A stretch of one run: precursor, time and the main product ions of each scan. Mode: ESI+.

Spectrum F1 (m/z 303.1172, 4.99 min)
# Small peaks
101.0608, 109.0996, 113.0953, 123.0103, 143.1038, 147.0381, 261.1088, 264.1472, 267.1952, 272.1591, 273.1472, 275.0391
# Mid-size peaks
301.1378
# Big peaks
303.1180

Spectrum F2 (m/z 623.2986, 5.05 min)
# Small peaks
93.0727, 105.0732, 123.0784, 169.0599, 189.1141, 227.1342, 337.1076, 365.1395, 461.2934, 540.3486, 585.3123, 621.2890, 621.3677
# Big peaks
623.3027

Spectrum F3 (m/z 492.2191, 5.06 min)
# Mid-size peaks
105.0340, 109.0650, 117.0904, 133.0988, 149.0236, 150.0576, 163.0790, 187.1113, 193.0850, 194.0864, 249.1819, 342.1057
# Big peaks
149.0598, 341.0991

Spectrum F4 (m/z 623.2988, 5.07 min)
# Small peaks
117.0683, 180.0779, 209.0744, 225.0799, 334.1397, 337.1042, 341.6801, 414.2061, 589.3378, 605.3489, 620.3945, 621.4075
# Mid-size peaks
621.3215
# Big peaks
623.3009

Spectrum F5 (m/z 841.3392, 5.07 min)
# Mid-size peaks
91.0545, 123.0799, 129.0660, 131.0903, 135.0819, 165.0895, 221.1288, 279.1734, 499.2753, 541.2305, 601.2678, 837.4224, 838.4089
# Big peaks
841.3452

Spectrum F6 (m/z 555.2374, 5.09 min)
# Small peaks
119.0841, 125.0949, 135.1128, 155.1137, 245.1381, 337.0999, 495.2188, 519.3409, 521.3589, 537.3416, 539.3503
# Mid-size peaks
227.1274, 553.3228
# Big peaks
555.2419

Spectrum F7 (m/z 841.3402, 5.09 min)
# Small peaks
131.0811, 135.0832, 159.0823, 165.0945, 219.1097, 227.1516, 333.1963, 631.3646
# Mid-size peaks
155.0857, 180.0902, 279.1764, 339.1957, 541.2352
# Big peaks
841.3457

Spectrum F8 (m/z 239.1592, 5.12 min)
# Small peaks
109.0999, 123.0454, 123.0763, 125.0936, 137.0566, 139.0750, 181.1008, 192.0855, 237.1860
# Mid-size peaks
105.0333, 149.1306, 223.1330
# Big peaks
163.0748, 239.1583

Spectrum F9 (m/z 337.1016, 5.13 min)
# Small peaks
156.0558, 195.1029, 207.1009, 237.0277, 245.0694, 255.1228, 256.0891, 268.1296, 301.2207, 303.1042, 331.3077, 335.1818
# Mid-size peaks
335.2177
# Big peaks
337.1021

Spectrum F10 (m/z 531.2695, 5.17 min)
# Small peaks
103.0537, 105.0679, 107.0826, 111.0416, 120.0865, 243.0962, 249.1839, 397.1994, 398.2024, 415.2111
# Mid-size peaks
133.0635, 263.1253, 531.2748
# Big peaks
119.0851

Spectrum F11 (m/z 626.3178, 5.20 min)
# Small peaks
93.0708, 157.1007, 575.3571, 591.3723
# Mid-size peaks
189.1124, 227.1257, 283.1543, 301.1310, 347.2253, 365.1291, 486.5272, 593.3602, 623.3199
# Big peaks
626.3210

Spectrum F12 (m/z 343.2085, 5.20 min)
# Small peaks
106.0354, 135.0876, 171.1032, 184.0694, 199.0662, 201.0403, 209.1162, 227.1239, 265.0879
# Mid-size peaks
105.0328, 155.1063, 164.0783, 325.1980
# Big peaks
163.0743

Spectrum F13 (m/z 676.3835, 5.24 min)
# Mid-size peaks
163.0734, 189.1107, 227.1274, 228.1292, 338.1099, 343.1530, 366.1367, 415.2263, 453.2458, 471.2698, 623.3397, 624.3367
# Big peaks
337.1028, 365.1339

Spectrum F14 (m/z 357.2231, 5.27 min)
# Small peaks
129.0924, 179.0681, 203.1235, 213.1084, 286.1324, 337.2404, 355.2853
# Mid-size peaks
105.0346, 139.1121, 157.0847, 171.0954, 175.0930, 357.2281
# Big peaks
163.0742

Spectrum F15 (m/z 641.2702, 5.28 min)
# Small peaks
119.0832, 470.2693, 622.3715
# Mid-size peaks
133.0988, 143.0834, 159.1133, 331.1852, 397.2236, 401.1854, 607.3889, 623.3835, 638.3248, 639.3317
# Big peaks
641.2752

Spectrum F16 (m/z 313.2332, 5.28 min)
# Mid-size peaks
105.0328, 111.0809, 150.0613, 155.1063, 167.1496, 173.1137, 181.1185, 275.1950, 277.2134, 278.2175, 293.2107, 295.2236, 297.1358
# Big peaks
149.0596

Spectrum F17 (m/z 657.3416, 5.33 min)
# Mid-size peaks
228.1282, 347.1849, 397.2204, 398.2231, 416.2329, 451.2333, 470.2447, 621.3251, 622.3295, 640.3397
# Big peaks
227.1251, 415.2301, 469.2418, 639.3297

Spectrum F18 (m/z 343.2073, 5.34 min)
# Small peaks
137.0958, 153.0907, 155.1050, 191.1094, 251.2115, 289.1802, 299.1646, 309.2106, 325.1992, 326.2007
# Mid-size peaks
105.0318, 164.0761, 307.1877
# Big peaks
163.0749

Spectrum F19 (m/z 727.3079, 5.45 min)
# Small peaks
119.0840, 129.0699, 131.0833, 145.0998, 147.0789, 155.0823, 226.1705, 227.1304, 286.1861, 337.1158, 667.2852
# Mid-size peaks
225.1629, 411.2307
# Big peaks
727.3121

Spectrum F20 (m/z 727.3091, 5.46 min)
# Mid-size peaks
107.0838, 135.0776, 141.0679, 171.1156, 183.1174, 225.1586, 226.1650, 338.1157, 368.1937, 427.2102, 693.4106, 725.3798, 725.4178
# Big peaks
727.3137

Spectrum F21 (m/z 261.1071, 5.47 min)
# Small peaks
99.0778, 103.0550, 113.9827, 135.1107, 149.0578, 177.1230, 225.1793, 243.2076, 251.0521, 253.1418, 259.0988, 259.1337
# Mid-size peaks
113.0591
# Big peaks
261.1081

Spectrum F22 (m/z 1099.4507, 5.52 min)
# Mid-size peaks
144.0899, 153.0897, 155.0855, 167.0851, 181.0993, 560.2669, 609.3289, 739.3210, 799.3448, 859.3802, 921.4002, 1095.4980, 1097.5903
# Big peaks
1099.4542

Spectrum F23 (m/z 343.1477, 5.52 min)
# Small peaks
135.0483, 147.1158, 157.1256, 164.0786, 165.0881, 197.0186, 207.1409, 245.1866, 245.2240, 309.2031
# Mid-size peaks
105.0331, 193.1199, 291.1911
# Big peaks
163.0745

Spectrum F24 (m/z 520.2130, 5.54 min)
# Small peaks
390.1661, 514.2860, 518.3128
# Mid-size peaks
105.0338, 125.0007, 147.1152, 163.0753, 185.0741, 193.0893, 337.1235, 517.3106
# Big peaks
149.0581, 184.0709, 293.1000

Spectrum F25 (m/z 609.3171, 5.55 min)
# Small peaks
110.1045, 133.0987, 175.1155, 227.1277, 267.1608, 297.0913, 335.1444, 339.2538, 399.2358, 571.3474, 591.3203, 593.3483
# Mid-size peaks
607.3333
# Big peaks
609.3244

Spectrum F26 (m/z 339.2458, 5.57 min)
# Small peaks
107.0858, 135.1200, 163.0734, 183.1023, 187.0756, 193.1556, 249.1845, 249.2178, 277.1768, 299.1672, 337.2242, 337.2655
# Mid-size peaks
339.2484
# Big peaks
337.1033

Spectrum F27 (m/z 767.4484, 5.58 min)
# Small peaks
133.0641, 309.1568, 424.2827, 592.3459
# Mid-size peaks
191.1245, 227.0632, 227.1273, 271.1658, 345.2536, 353.2267, 440.2697, 521.9741, 765.4322
# Big peaks
767.4501

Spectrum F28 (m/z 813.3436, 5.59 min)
# Small peaks
125.0539, 131.0832, 145.1004, 167.0826, 219.1154, 239.1454, 311.2053, 412.7137, 574.2717, 810.4451
# Mid-size peaks
105.0717, 115.0615, 573.2533
# Big peaks
813.3489

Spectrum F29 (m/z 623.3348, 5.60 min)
# Small peaks
204.1304, 211.1346, 263.1332, 271.1561, 337.1942, 357.2025
# Mid-size peaks
337.1036, 337.7477, 365.1353, 585.3446, 602.7854, 621.3461, 621.4071
# Big peaks
623.3387

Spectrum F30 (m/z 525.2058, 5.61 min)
# Small peaks
125.1013, 267.1560, 275.2043, 291.1828, 297.2245, 314.1617, 469.2861, 489.3686, 490.3851, 523.3238, 523.4013
# Mid-size peaks
283.1568, 365.1343
# Big peaks
525.2074

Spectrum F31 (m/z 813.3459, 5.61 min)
# Small peaks
105.0718, 125.0961, 131.0807, 155.0808, 189.1274, 197.1290, 251.1781, 271.1690, 511.3589, 763.4622, 809.4803, 810.3830
# Mid-size peaks
227.1260
# Big peaks
813.3505

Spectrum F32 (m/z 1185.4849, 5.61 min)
# Mid-size peaks
129.0681, 143.0834, 271.1674, 825.3611, 827.3732, 885.3835, 945.4042, 946.4207, 1005.4283, 1006.4396, 1065.4471, 1181.5239, 1182.5563
# Big peaks
1185.4940

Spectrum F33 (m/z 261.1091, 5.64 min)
# Small peaks
110.1043, 135.1153, 155.0985, 171.1207, 182.9085, 185.1822, 209.1601, 215.1748, 217.0804, 225.1808, 259.0899
# Mid-size peaks
193.1167, 207.1314
# Big peaks
261.1074

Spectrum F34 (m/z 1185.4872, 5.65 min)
# Small peaks
155.0789, 263.1783, 765.3420, 885.3767, 1006.4315
# Mid-size peaks
705.3202, 706.3157, 945.4008, 946.4233, 1005.4266, 1065.4642, 1125.4819, 1181.5406
# Big peaks
1185.4972

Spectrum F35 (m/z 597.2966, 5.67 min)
# Mid-size peaks
95.0838, 135.1154, 145.1013, 227.1305, 263.2309, 277.1737, 335.0677, 338.2743, 545.3807, 561.2766, 579.2889, 594.3311, 595.3579
# Big peaks
337.2711

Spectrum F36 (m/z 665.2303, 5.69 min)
# Small peaks
121.0994, 153.0210, 245.0717
# Mid-size peaks
105.0323, 149.0615, 338.1010, 352.1187, 365.1471, 392.1910, 661.3736, 662.3892, 663.3269
# Big peaks
337.1028, 351.1184

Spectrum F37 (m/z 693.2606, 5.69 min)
# Small peaks
89.0489, 163.0394, 213.1044, 261.1119, 352.1223, 435.3185, 534.9819, 675.3828, 691.4738
# Mid-size peaks
351.1198, 353.1269, 366.1382, 691.3987
# Big peaks
365.1360

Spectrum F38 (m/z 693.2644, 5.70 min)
# Small peaks
169.0880, 344.1501, 381.1026, 476.7800, 641.4251, 655.3976, 690.4508
# Mid-size peaks
163.0750, 352.1203, 366.1317, 367.2104, 377.2639
# Big peaks
351.1186, 365.1333

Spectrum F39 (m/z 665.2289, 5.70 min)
# Small peaks
209.1604, 311.1282, 315.1212, 349.1975, 445.2881, 663.3250, 663.3597, 663.4098
# Mid-size peaks
269.1725, 338.1089, 352.1203, 353.0775
# Big peaks
337.1026, 351.1189

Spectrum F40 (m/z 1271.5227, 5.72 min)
# Mid-size peaks
469.2722, 911.4013, 971.4258, 1031.4347, 1091.4662, 1092.4692, 1151.4895, 1152.4916, 1153.4834, 1211.4991, 1212.5129, 1213.5177, 1267.5748
# Big peaks
1271.5282

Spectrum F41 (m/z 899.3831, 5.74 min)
# Mid-size peaks
117.0706, 133.1009, 159.1166, 167.0845, 193.1030, 207.1192, 277.1920, 500.3104, 518.2820, 557.2964, 641.3900, 673.6427, 746.5934
# Big peaks
899.3876

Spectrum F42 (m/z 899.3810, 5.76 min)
# Small peaks
311.1789, 397.2310, 495.2979, 657.5983, 849.3500, 867.5240
# Mid-size peaks
157.0983, 171.1105, 517.2750, 539.2664, 599.2755, 818.3830, 896.4340
# Big peaks
899.3848

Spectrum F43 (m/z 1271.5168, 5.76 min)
# Mid-size peaks
131.0833, 589.3200, 912.4053, 1031.4567, 1032.4532, 1091.4545, 1092.4658, 1151.4983, 1152.5109, 1211.5083, 1267.5757, 1268.6012, 1269.5825
# Big peaks
1271.5330

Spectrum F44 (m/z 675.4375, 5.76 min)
# Small peaks
106.0331, 157.0933, 164.0761, 366.1343
# Mid-size peaks
105.0319, 145.0989, 149.0593, 163.0727, 313.2699, 333.2002, 337.1021, 673.3997, 675.4371
# Big peaks
365.1339

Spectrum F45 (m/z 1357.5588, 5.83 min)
# Mid-size peaks
997.4316, 1059.4777, 1117.4703, 1118.5004, 1177.4967, 1178.5142, 1237.5194, 1238.5154, 1240.5027, 1297.5334, 1298.5404, 1299.5494, 1354.6244
# Big peaks
1357.5692

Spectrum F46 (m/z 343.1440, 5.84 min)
# Small peaks
93.0705, 139.1076, 153.1289, 162.8005, 165.1222, 217.0862, 273.2581, 283.1664, 309.2053, 323.2566, 325.1961
# Mid-size peaks
164.0811
# Big peaks
105.0328, 163.0740

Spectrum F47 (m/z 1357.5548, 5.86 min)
# Mid-size peaks
219.1183, 245.1295, 496.2876, 736.3845, 1057.4655, 1177.4961, 1178.5090, 1237.5400, 1238.5328, 1239.5300, 1297.5435, 1298.5558, 1353.6049
# Big peaks
1357.5620

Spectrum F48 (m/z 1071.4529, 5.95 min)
# Small peaks
221.1292, 892.4078
# Mid-size peaks
145.0977, 223.1121, 273.1686, 450.2868, 509.2845, 531.2786, 591.2892, 699.4364, 771.3548, 831.3682, 951.4120
# Big peaks
1071.4626

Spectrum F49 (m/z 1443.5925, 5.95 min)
# Small peaks
121.1014, 381.2552, 564.3391, 581.3258, 1263.5454, 1324.5906, 1439.6674
# Mid-size peaks
701.3516, 1323.5605, 1383.5752, 1384.5751, 1385.5845, 1440.7046
# Big peaks
1443.6084

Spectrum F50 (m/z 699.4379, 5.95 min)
# Small peaks
95.0488, 105.0697, 400.6893, 489.2804, 513.7712, 605.4186, 681.4229, 696.4583
# Mid-size peaks
105.0335, 163.0728, 241.1500, 343.1526, 697.4178
# Big peaks
699.4426

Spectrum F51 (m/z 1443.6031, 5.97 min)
# Mid-size peaks
881.4313, 1085.5127, 1143.5039, 1203.5237, 1263.5325, 1323.5629, 1324.5569, 1383.5735, 1383.6372, 1384.5615, 1384.6317, 1385.6118, 1439.6466
# Big peaks
1443.6031

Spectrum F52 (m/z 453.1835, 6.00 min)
# Small peaks
109.0617, 122.0661, 123.1205, 164.0777, 227.1846, 230.1486, 283.1970, 293.1972, 295.0749, 387.2455, 393.2033, 447.7463, 451.3083
# Big peaks
453.1872

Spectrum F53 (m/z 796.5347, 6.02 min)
# Small peaks
107.0489, 141.0752, 191.1027, 233.1859, 237.1627, 347.1804, 455.3426, 780.5291, 793.4755, 793.5201, 794.4780
# Mid-size peaks
109.1013, 779.5216
# Big peaks
796.5402

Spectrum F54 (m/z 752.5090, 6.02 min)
# Small peaks
121.0614, 149.0919, 175.1109, 177.1054, 227.1245, 233.1882, 267.1704, 523.2518, 534.6279, 717.4031, 719.4281, 731.6163, 750.4309
# Big peaks
752.5142

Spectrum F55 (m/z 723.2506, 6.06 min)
# Small peaks
97.0637, 163.0763, 381.2400, 384.1094, 687.3995, 721.4076
# Mid-size peaks
382.1109, 383.1132
# Big peaks
381.1092

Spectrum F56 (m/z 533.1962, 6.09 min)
# Small peaks
106.0361, 364.1241, 381.0988, 400.1114, 504.1384, 521.1460
# Mid-size peaks
105.0331, 163.0741, 363.1271, 399.1093, 503.1343
# Big peaks
362.1259

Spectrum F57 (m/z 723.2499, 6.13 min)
# Small peaks
227.1296, 365.1311, 382.7092, 384.1148, 535.3348, 721.3975
# Mid-size peaks
382.1125, 383.1117
# Big peaks
381.1096

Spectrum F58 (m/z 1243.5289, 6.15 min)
# Mid-size peaks
143.0870, 205.1018, 519.2661, 883.4021, 943.4307, 1003.4471, 1004.4698, 1063.4615, 1123.4799, 1184.5149, 1238.5713, 1239.5596, 1240.5784
# Big peaks
1243.5344

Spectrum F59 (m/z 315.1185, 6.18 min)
# Mid-size peaks
91.0562, 105.0330, 111.0808, 127.1098, 150.0588, 186.1522, 187.1517, 195.1029, 245.2278, 256.0381, 263.2368, 264.2426, 282.1941
# Big peaks
149.0580

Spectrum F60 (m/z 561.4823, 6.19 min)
# Small peaks
95.0851, 123.1184, 133.1010, 135.1184, 173.1295, 261.1016, 262.1090, 293.2439, 307.2575, 371.0917, 543.3640, 543.4764, 558.3957
# Big peaks
561.4861

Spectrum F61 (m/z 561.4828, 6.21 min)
# Small peaks
121.1000, 125.1007, 144.0867, 149.0944, 261.1071, 307.2654, 321.2755, 330.1620, 337.1107, 343.2399, 525.4671, 543.4835, 559.3852
# Big peaks
561.4855

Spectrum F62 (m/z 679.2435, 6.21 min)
# Small peaks
163.0795, 194.1324, 227.1264, 243.0952, 337.2066, 338.1087, 339.1081, 367.1460, 380.1526, 381.7219, 677.3272
# Mid-size peaks
337.1015, 366.1392
# Big peaks
365.1341

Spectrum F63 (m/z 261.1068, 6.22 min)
# Small peaks
109.0970, 116.9738, 123.0786, 127.1068, 151.1111, 177.1655, 204.1049, 225.1555, 226.1577, 227.1631, 239.1538, 245.2229, 259.0790
# Big peaks
261.1076

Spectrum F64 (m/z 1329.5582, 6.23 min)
# Mid-size peaks
143.0799, 233.1292, 467.3092, 707.3651, 1085.5724, 1149.5026, 1209.5458, 1210.5378, 1269.5483, 1270.5519, 1271.5518, 1272.5383, 1325.6267
# Big peaks
1329.5693

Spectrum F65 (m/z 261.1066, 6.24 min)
# Small peaks
91.0601, 95.0877, 129.0540, 135.0797, 149.1340, 180.9084, 191.1439, 208.0865, 225.1515, 250.1523
# Mid-size peaks
179.1718, 209.1538, 245.2200
# Big peaks
261.1087

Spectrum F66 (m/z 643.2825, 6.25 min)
# Small peaks
125.0977, 163.1112, 228.1294, 297.1664, 332.2242, 343.2328, 443.3423, 444.3664, 608.3589, 625.4608, 641.4473
# Mid-size peaks
149.0596, 366.1373
# Big peaks
365.1339

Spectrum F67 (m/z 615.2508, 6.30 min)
# Small peaks
105.0662, 149.0603, 191.1802, 255.1729, 316.1172, 319.2209, 389.2834, 430.2724, 577.3848, 596.3948, 613.4079
# Mid-size peaks
338.1068, 595.4017
# Big peaks
337.1038

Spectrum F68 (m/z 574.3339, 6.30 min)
# Mid-size peaks
97.0983, 171.1033, 205.0846, 206.0906, 227.1262, 261.1102, 337.1056, 365.1331, 397.2217, 415.2314, 541.3342
# Big peaks
149.0230, 279.1581, 371.2411

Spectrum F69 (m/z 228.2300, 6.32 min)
# Small peaks
97.0931, 125.0961, 142.0733, 150.0623, 164.9419, 195.1103, 196.1263, 207.1296
# Mid-size peaks
105.0323, 109.1005, 151.1135, 186.1088, 186.9615
# Big peaks
228.2314

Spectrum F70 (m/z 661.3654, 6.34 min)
# Small peaks
213.1211, 227.1259, 319.2242, 367.1393, 367.2009, 453.3233, 471.3606, 487.2670, 643.4028, 659.4391, 661.3691
# Mid-size peaks
184.0725, 366.1385
# Big peaks
365.1363

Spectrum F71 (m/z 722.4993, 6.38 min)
# Mid-size peaks
147.0863, 149.0992, 265.1658, 366.1377, 380.1524, 685.4633, 691.4127, 705.4721, 706.4218, 706.4727, 707.3949
# Big peaks
365.1305, 379.1461, 722.5047

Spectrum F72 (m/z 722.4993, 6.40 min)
# Small peaks
129.0698, 279.2264, 297.1733, 337.0922, 535.3391, 687.4074, 706.4872, 718.3585
# Mid-size peaks
365.1378, 366.1381, 379.1490, 380.1537, 705.4802
# Big peaks
722.5053

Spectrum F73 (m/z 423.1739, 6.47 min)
# Small peaks
91.0525, 105.0710, 179.1850, 185.1229, 239.1527, 261.1031, 320.0744, 369.1827, 371.2139, 408.3069, 421.2867
# Mid-size peaks
133.0853, 420.2787
# Big peaks
423.1769

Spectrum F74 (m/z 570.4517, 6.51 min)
# Mid-size peaks
133.0383, 177.0466, 232.9951, 272.1642, 283.0784, 371.0977, 372.1013, 411.0892, 535.2200, 551.2326, 554.2311, 555.1473, 568.2407
# Big peaks
553.2324

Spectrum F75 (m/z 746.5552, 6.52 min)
# Mid-size peaks
210.9445, 220.9783, 364.8683, 376.7610, 428.4644, 483.0285, 502.9463, 708.9483, 712.8821, 730.0273, 731.0125, 744.8701, 744.9141
# Big peaks
729.0196

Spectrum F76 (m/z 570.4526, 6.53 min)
# Mid-size peaks
132.9913, 148.9545, 161.0040, 162.9552, 176.9856, 220.9807, 308.9746, 315.0634, 370.9599, 538.4555, 552.0258, 554.0428, 568.0331
# Big peaks
553.0325

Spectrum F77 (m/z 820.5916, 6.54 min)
# Mid-size peaks
232.8851, 301.0659, 312.9330, 370.9566, 817.8920, 818.0051, 818.8616, 818.9429, 819.0232
# Big peaks
132.9899, 802.9959, 804.0027, 817.0190, 818.8169

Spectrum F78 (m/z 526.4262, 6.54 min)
# Mid-size peaks
132.9894, 220.9790, 226.9667, 242.9715, 271.0692, 315.0628, 326.9665, 364.8720, 507.0242, 510.0490, 522.9351, 523.9482, 524.0495
# Big peaks
509.0427

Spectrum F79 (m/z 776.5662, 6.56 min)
# Mid-size peaks
118.9974, 161.0043, 220.9772, 301.0605, 315.0620, 352.9635, 761.0101, 773.0084, 774.9117
# Big peaks
132.9915, 176.9836, 759.0043, 759.9960, 774.0147

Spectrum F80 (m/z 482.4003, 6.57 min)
# Small peaks
142.0649, 183.0074, 198.9797, 231.9729, 234.9884
# Mid-size peaks
132.9901, 176.9849, 220.9783, 238.9810, 463.0285, 466.0500, 480.0424
# Big peaks
282.9709, 465.0464

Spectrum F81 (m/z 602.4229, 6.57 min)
# Mid-size peaks
165.9769, 232.9168, 261.9234, 363.0249, 365.8785, 380.8215, 502.9416, 571.9983, 578.3115, 593.4893, 593.9801
# Big peaks
260.9226, 364.8742, 600.7773

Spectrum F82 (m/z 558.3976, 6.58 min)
# Mid-size peaks
132.9893, 162.9590, 176.9830, 226.9668, 244.9634, 337.0351, 458.4540, 458.9621, 507.0015, 549.9996, 550.5002, 551.9709, 552.4716
# Big peaks
549.4985

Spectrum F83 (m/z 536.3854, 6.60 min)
# Mid-size peaks
101.9982, 132.9897, 176.9841, 209.9668, 336.8532, 436.4675, 436.9657, 445.4555, 520.9695, 528.5014, 529.9749, 530.4805
# Big peaks
527.5009, 528.0032

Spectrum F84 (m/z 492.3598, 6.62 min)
# Mid-size peaks
132.9907, 176.9877, 220.9782, 376.9492, 383.9614, 392.4707, 392.9707, 394.9413, 484.5053, 486.4868, 490.0324
# Big peaks
483.5067, 484.0097, 485.9840

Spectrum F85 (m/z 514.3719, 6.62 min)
# Small peaks
117.0070, 176.9893, 295.0128, 301.0627, 414.4671, 414.9587, 496.0401, 506.5091
# Mid-size peaks
132.9895, 495.0355, 505.5019, 506.0046, 507.9752
# Big peaks
512.0518

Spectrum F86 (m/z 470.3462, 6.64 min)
# Small peaks
242.9803, 370.9779, 453.0062, 463.0154, 464.4866
# Mid-size peaks
132.9915, 361.9640, 452.0441, 462.0089, 462.5114, 463.9821
# Big peaks
451.0413, 461.5084, 468.0563

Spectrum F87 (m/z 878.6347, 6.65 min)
# Mid-size peaks
132.9900, 176.9861, 183.9389, 218.9601, 220.9811, 271.0783, 284.9354, 406.9142, 817.0004, 817.9992, 862.0002, 863.0118, 876.9355
# Big peaks
861.0011

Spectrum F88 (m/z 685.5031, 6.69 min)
# Mid-size peaks
161.0006, 183.0799, 221.9829, 222.9899, 264.9791, 271.0660, 272.0730, 308.9670, 309.9749, 315.0649
# Big peaks
132.9897, 176.9862, 220.9813, 502.9492

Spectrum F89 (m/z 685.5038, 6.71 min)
# Mid-size peaks
161.0063, 174.9704, 183.0790, 264.9766, 271.0697, 308.9677, 315.0612, 352.9671, 414.9510, 502.9489, 682.9342
# Big peaks
132.9893, 176.9854, 220.9813

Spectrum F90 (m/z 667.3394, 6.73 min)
# Small peaks
125.0073, 226.9635, 304.0004, 366.8823, 366.9445, 374.9111, 502.9302
# Mid-size peaks
324.9684, 355.0303, 365.8809, 664.9963
# Big peaks
364.8752, 662.9905, 663.9959

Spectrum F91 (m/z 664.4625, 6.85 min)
# Small peaks
109.0991, 135.0738, 229.1664, 293.1767, 325.1929, 349.1620, 360.2601, 366.1424, 415.2459, 426.0555, 500.3990
# Mid-size peaks
365.1357, 660.5102
# Big peaks
664.4673

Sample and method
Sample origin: Homo sapiens
Mass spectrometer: maXis
Material: skin swab
Title: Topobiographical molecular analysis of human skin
